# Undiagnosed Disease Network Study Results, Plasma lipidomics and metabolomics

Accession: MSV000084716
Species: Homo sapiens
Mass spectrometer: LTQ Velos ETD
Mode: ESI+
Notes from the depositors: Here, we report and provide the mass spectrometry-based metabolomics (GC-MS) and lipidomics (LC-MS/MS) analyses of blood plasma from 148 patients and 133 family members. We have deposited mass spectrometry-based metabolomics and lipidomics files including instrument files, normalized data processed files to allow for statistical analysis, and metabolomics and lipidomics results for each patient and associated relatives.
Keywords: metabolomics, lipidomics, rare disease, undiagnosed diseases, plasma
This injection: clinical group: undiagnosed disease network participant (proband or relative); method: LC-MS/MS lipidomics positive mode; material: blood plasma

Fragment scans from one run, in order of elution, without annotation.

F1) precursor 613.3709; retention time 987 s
500.231; 5
501.242; 9
555.426; 4
556.345; 42
557.277; 100

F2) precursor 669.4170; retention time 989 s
309.244; 6
364.870; 12
381.188; 12
448.837; 9
481.405; 7
493.450; 13
611.381; 100
623.483; 10
633.473; 7
651.478; 21

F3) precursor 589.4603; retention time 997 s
178.936; 16
277.219; 22
295.247; 12
501.451; 26
515.386; 11
527.363; 12
529.403; 24
531.265; 100
553.445; 15
571.464; 85

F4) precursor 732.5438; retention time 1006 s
184.016; 100
185.012; 25
186.020; 10

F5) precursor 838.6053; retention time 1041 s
653.530; 100
753.659; 2
778.592; 12
779.471; 3
780.616; 22
802.679; 3
803.517; 3
820.697; 2

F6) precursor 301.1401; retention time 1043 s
183.097; 2
197.170; 2
237.912; 2
240.202; 70
241.016; 6
255.263; 6
259.200; 2
273.198; 2
283.233; 6
301.144; 100

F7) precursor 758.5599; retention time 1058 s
184.024; 100
185.015; 28
185.993; 11

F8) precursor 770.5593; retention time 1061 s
184.009; 100
185.000; 29
186.011; 10
646.518; 8
711.484; 2

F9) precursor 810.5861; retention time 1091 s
125.000; 5
184.073; 100
185.077; 28
186.078; 18
187.081; 3

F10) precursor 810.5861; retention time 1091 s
183.969; 100
184.977; 30
185.971; 15
187.030; 2

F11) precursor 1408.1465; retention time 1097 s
685.527; 3
686.540; 4
703.570; 90
704.540; 100
705.518; 20
717.533; 4
718.549; 4
886.534; 53
887.562; 70
888.540; 18

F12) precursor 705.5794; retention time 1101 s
125.000; 4
184.073; 100
185.077; 26
186.078; 11

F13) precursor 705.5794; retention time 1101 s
184.029; 100
185.048; 32
186.108; 12
686.596; 4
687.560; 16

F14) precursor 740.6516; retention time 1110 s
183.950; 100
184.969; 25
185.993; 9
710.705; 11
722.530; 16

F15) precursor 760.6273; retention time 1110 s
146.982; 10
184.073; 6
537.571; 2
555.582; 3
577.563; 100
701.556; 53
760.630; 5

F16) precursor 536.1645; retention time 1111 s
147.066; 17
149.045; 47
221.085; 15
223.064; 11
281.051; 100
299.062; 63
326.966; 13
341.018; 16
344.977; 14
415.037; 54

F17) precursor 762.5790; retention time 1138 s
125.000; 4
184.073; 100
185.077; 44
186.078; 48
187.081; 10
188.082; 2

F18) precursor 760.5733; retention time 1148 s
183.953; 100
184.974; 29
185.988; 10

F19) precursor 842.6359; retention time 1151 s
125.001; 4
146.982; 26
164.983; 3
184.073; 100
273.710; 3
637.518; 13
659.501; 69
743.396; 3
783.494; 11
809.996; 3

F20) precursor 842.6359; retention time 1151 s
659.451; 15
782.703; 4
783.484; 100
784.539; 63

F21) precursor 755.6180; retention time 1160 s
184.073; 100
185.077; 24
186.078; 10
755.620; 5

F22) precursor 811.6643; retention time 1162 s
183.980; 75
185.007; 21
186.063; 7
753.531; 100
781.554; 4

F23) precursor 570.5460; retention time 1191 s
135.053; 11
207.109; 7
225.090; 50
254.178; 21
271.196; 7
272.195; 100
273.141; 8
328.219; 15
496.414; 15
553.321; 17

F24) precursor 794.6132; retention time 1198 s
184.002; 66
611.446; 21
735.406; 100

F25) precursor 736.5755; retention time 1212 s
125.000; 3
184.073; 100
185.077; 25
186.078; 10

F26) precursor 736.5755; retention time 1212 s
184.020; 100
185.019; 29
186.028; 11

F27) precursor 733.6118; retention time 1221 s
125.000; 3
184.073; 100
185.077; 26
186.078; 10

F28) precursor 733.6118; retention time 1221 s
183.958; 100
184.958; 26
186.060; 11
715.537; 20

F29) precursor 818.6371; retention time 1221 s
184.113; 10
505.456; 2
578.465; 3
676.008; 2
689.681; 3
758.484; 5
759.521; 34
760.572; 100
782.674; 3

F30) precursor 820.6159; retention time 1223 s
183.955; 100
534.344; 3
637.502; 3
761.430; 14
762.432; 5
782.529; 20
783.421; 5

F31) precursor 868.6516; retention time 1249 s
502.341; 38
506.506; 11
584.270; 16
588.326; 8
683.585; 13
783.619; 4
786.506; 4
808.512; 46
809.519; 34
810.613; 100

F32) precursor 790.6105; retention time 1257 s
125.000; 3
184.073; 100
185.077; 40
186.078; 41
187.081; 9
649.518; 6

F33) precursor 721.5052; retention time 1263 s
184.069; 100
280.265; 20
482.218; 24
492.314; 13
535.773; 21
596.384; 30
597.565; 30
661.534; 23
663.489; 34
703.644; 43

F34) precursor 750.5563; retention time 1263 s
95.085; 5
146.982; 100
184.073; 28
185.077; 4
387.290; 16
551.331; 6
603.533; 12
604.539; 32
625.511; 9
626.520; 45

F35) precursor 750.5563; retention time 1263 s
364.223; 12
387.200; 5
390.337; 6
392.261; 4
603.548; 4
604.588; 6
625.484; 100
626.504; 94
663.437; 10
750.551; 12

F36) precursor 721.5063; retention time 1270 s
184.073; 100
185.077; 27
186.078; 16
187.081; 2

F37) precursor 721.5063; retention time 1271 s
184.033; 100
185.004; 28
185.980; 13
479.323; 7
480.362; 6
597.599; 13
703.544; 6
704.655; 2

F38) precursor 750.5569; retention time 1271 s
184.089; 60
185.005; 17
364.339; 14
390.251; 37
603.632; 11
625.469; 22
626.510; 100
663.549; 18
707.581; 20
732.598; 11

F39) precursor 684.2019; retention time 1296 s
149.045; 30
221.084; 42
225.043; 26
281.051; 19
285.010; 16
341.018; 100
355.070; 56
359.029; 66
400.984; 16
429.089; 28

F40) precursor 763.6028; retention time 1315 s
183.997; 100
185.003; 28
186.000; 10

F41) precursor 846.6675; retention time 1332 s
640.224; 7
641.311; 8
661.564; 20
786.565; 6
787.464; 100
788.534; 53
790.357; 7
807.577; 5
816.249; 7
817.000; 5

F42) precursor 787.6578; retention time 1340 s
184.007; 100
185.001; 23
186.078; 7
768.497; 4
769.597; 22

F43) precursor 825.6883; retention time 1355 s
183.965; 100
184.967; 6
642.485; 3
765.479; 7
766.475; 14
795.390; 4
796.209; 3
807.548; 12

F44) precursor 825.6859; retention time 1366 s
183.991; 100
642.617; 2
765.708; 4
766.534; 16
807.627; 23

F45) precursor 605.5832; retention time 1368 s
264.303; 16
265.246; 15
299.241; 88
346.321; 74
545.596; 9
569.556; 12
570.544; 99
575.645; 7
587.618; 52
588.525; 100

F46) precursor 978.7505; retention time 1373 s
254.180; 100
627.623; 29
724.543; 49
725.519; 70
821.614; 40
822.561; 26
896.627; 46
919.675; 29
960.310; 23
960.953; 38

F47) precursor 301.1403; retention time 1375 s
122.912; 6
152.953; 6
199.150; 6
240.261; 100
244.308; 7
245.166; 21
255.227; 15
273.246; 11
283.248; 24
284.281; 10

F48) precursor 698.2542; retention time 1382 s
147.066; 16
149.045; 44
207.032; 24
221.084; 100
225.043; 56
239.095; 29
281.051; 41
295.103; 33
299.062; 26
369.122; 14

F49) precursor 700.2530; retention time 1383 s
147.066; 22
149.045; 52
207.032; 23
221.084; 100
222.085; 27
223.081; 29
225.043; 55
239.095; 27
281.051; 32
295.103; 22

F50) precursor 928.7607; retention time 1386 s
184.073; 11
236.237; 5
252.268; 14
264.269; 100
282.279; 12
586.594; 4
588.609; 7
604.604; 8
910.663; 8
911.663; 4

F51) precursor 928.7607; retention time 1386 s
264.249; 57
586.568; 100
599.482; 43
604.575; 94
613.476; 22
631.519; 32
875.773; 21
893.667; 85
910.720; 42
911.700; 80

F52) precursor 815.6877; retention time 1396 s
184.046; 100
185.033; 31
186.033; 11
797.663; 28

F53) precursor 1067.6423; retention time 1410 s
843.394; 4
899.457; 24
955.519; 100
956.520; 8
1011.582; 11

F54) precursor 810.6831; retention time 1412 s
125.000; 3
146.982; 19
184.073; 98
185.077; 3
587.593; 3
605.610; 3
626.584; 37
627.588; 100
750.576; 17
751.581; 46

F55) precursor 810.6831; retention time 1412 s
184.016; 6
626.508; 4
627.591; 6
630.542; 22
648.486; 5
750.495; 80
751.493; 100
752.505; 5
792.592; 74
793.482; 3

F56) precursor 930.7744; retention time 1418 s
180.979; 17
184.073; 64
265.887; 12
279.147; 29
471.043; 13
688.313; 13
739.191; 12
911.673; 27
912.665; 100
913.659; 27

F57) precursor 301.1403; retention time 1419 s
91.027; 4
231.189; 6
240.267; 35
241.176; 7
243.170; 5
259.221; 5
267.254; 4
283.198; 11
284.233; 8
301.139; 100

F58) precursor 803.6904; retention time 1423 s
183.974; 100
184.976; 19
186.002; 4
784.542; 17
785.569; 10

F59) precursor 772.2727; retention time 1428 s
147.066; 15
149.045; 43
207.032; 20
221.084; 100
225.043; 55
239.095; 29
281.051; 41
295.103; 25
299.062; 25
355.070; 11

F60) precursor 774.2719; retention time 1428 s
149.045; 52
207.033; 22
221.084; 100
222.085; 23
223.081; 28
225.043; 55
239.095; 30
281.051; 34
295.103; 19
299.062; 19
